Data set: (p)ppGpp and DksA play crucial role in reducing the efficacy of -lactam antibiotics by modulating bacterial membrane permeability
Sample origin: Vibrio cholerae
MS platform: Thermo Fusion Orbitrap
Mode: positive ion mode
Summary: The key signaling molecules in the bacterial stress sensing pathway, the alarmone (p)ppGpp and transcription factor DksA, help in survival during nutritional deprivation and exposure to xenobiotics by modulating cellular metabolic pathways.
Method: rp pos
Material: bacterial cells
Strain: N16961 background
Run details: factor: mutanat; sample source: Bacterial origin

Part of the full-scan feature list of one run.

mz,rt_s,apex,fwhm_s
145.0860,803,4.2e3,41
216.1288,803,3.3e3,16
168.0165,803,3.1e3,9
199.0944,803,3.0e3,22
165.0910,808,2.5e4,9
236.2091,808,4.3e3,78
239.2370,808,4.1e3,29
179.1795,808,3.8e3,14
250.2014,808,3.8e3,21
127.9794,808,3.1e3,11
183.1016,810,1.1e4,110
171.1015,810,7.7e3,14
86.1047,810,4.1e3,14
159.1128,810,3.9e3,9
179.1048,810,2.8e3,14
252.1887,812,3.8e3,25
83.0493,812,3.6e3,28
154.9557,812,2.9e3,14
118.0500,813,4.3e3,12
125.0710,813,3.9e3,9
158.0812,813,3.8e3,12
175.1107,815,3.1e3,28
345.1949,815,2.4e3,11
96.0890,817,4.0e3,14
161.1325,817,3.5e3,7
253.1800,819,4.9e3,59
141.0659,821,5.1e3,80
129.0542,821,4.5e3,27
118.9427,821,3.8e3,14
83.0857,822,1.7e4,130
374.1029,822,6.1e3,20
302.1445,824,4.1e3,21
218.1832,824,3.4e3,21
279.2724,824,3.3e3,27
373.0808,824,3.3e3,7
329.0053,824,3.0e3,23
148.9758,828,2.7e4,48
173.0805,828,4.5e3,27
197.1169,828,4.0e3,11
595.1550,828,2.4e3,16
273.2061,831,3.4e3,12
